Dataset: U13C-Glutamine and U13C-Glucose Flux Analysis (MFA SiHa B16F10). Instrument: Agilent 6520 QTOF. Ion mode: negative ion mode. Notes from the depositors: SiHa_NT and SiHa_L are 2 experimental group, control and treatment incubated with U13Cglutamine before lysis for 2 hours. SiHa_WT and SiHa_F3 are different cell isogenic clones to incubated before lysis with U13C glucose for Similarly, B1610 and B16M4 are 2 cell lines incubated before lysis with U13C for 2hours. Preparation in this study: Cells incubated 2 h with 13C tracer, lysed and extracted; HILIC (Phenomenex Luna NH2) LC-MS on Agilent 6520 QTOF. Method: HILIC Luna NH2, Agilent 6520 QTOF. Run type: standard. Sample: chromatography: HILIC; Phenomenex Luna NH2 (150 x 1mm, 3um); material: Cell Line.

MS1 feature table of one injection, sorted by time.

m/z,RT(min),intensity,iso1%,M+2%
465.155,0.83,1.7e3,-,-
326.028,0.83,1.0e3,-,-
266.151,0.83,9.6e2,-,-
318.146,0.83,7.9e2,-,-
397.864,0.85,9.3e2,-,-
98.952,0.85,8.7e2,-,-
277.118,0.85,8.7e2,-,-
563.552,0.85,8.6e2,-,-
332.275,0.92,9.9e2,-,-
414.872,0.93,8.2e2,-,-
393.288,0.93,8.1e2,-,-
176.929,0.93,7.4e2,-,-
388.813,0.95,1.1e3,-,-
599.527,0.98,1.1e3,-,-
171.139,0.98,1.0e3,-,-
274.052,1.00,8.8e2,-,-
266.154,1.03,8.8e2,-,-
353.135,1.05,8.0e2,-,-
192.071,1.05,7.2e2,-,-
519.106,1.07,7.7e2,-,-
266.150,1.08,1.0e3,-,-
261.056,1.08,8.5e2,-,-
177.040,1.10,1.7e3,-,-
234.922,1.10,1.1e3,-,-
338.896,1.10,1.1e3,-,-
186.974,1.12,1.1e3,-,-
327.032,1.13,1.1e3,-,-
209.067,1.20,1.1e3,-,-
334.144,1.20,1.0e3,-,-
325.031,1.22,1.5e3,-,-
337.897,1.25,1.4e3,-,-
205.159,1.27,7.8e2,-,-
291.098,1.30,8.7e2,-,-
600.232,1.32,1.0e3,-,-
880.024,1.33,1.3e3,-,-
261.056,1.37,9.2e2,-,-
958.963,1.37,8.5e2,-,-
442.134,1.40,1.1e3,-,-
234.920,1.42,9.8e2,-,-
345.100,1.42,7.3e2,-,-
409.237,1.47,1.0e3,-,-
600.233,1.47,8.0e2,-,-
367.243,1.48,1.3e3,-,-
318.145,1.48,8.3e2,-,-
327.029,1.50,9.3e2,-,-
443.131,1.53,1.4e3,40,-
174.061,1.55,9.5e2,-,-
409.241,1.55,8.8e2,-,-
439.112,1.55,7.8e2,-,-
202.054,1.57,1.0e3,-,-
253.018,1.58,1.3e3,-,-
291.100,1.58,8.4e2,-,-
120.035,1.60,1.0e3,-,-
958.973,1.60,7.2e2,-,-
121.027,1.62,7.6e2,-,-
393.288,1.63,8.8e2,-,-
233.923,1.65,1.1e3,-,-
940.002,1.65,8.0e2,-,-
386.815,1.65,7.5e2,-,-
332.270,1.68,1.2e3,-,-
209.066,1.68,9.8e2,-,-
261.058,1.68,8.5e2,-,-
389.308,1.70,1.6e3,-,-
997.013,1.70,1.5e3,28,-
1041.040,1.70,1.2e3,-,-
338.899,1.70,1.0e3,-,-
272.103,1.70,9.9e2,-,-
327.028,1.70,7.8e2,-,-
356.997,1.73,1.1e3,-,-
635.208,1.73,9.5e2,-,-
623.576,1.75,8.0e2,39,-
276.101,1.78,9.2e2,-,-
276.105,1.83,7.6e2,-,-
334.145,1.85,1.4e3,-,-
234.921,1.85,9.5e2,-,-
176.930,1.85,8.0e2,-,-
220.065,1.85,7.5e2,-,-
291.100,1.87,1.6e3,-,-
347.094,1.87,1.5e3,-,-
339.036,1.87,1.2e3,-,-
330.079,1.87,9.9e2,-,-
175.162,1.87,9.1e2,-,-
430.247,1.87,8.6e2,-,-
446.258,1.87,7.8e2,-,-
388.135,1.88,1.4e3,-,-
318.150,1.88,1.3e3,-,-
489.287,1.88,1.2e3,-,-
317.096,1.88,1.0e3,-,-
329.098,1.88,9.8e2,-,-
350.110,1.88,8.6e2,-,-
474.274,1.88,7.9e2,-,-
416.144,1.88,7.3e2,-,-
433.290,1.90,1.7e3,-,-
331.106,1.90,1.5e3,-,-
326.031,1.90,1.4e3,-,-
332.096,1.90,1.2e3,-,-
329.093,1.90,1.0e3,-,-
276.051,1.90,9.3e2,-,-
304.169,1.90,9.2e2,-,-
341.033,1.90,8.5e2,-,-
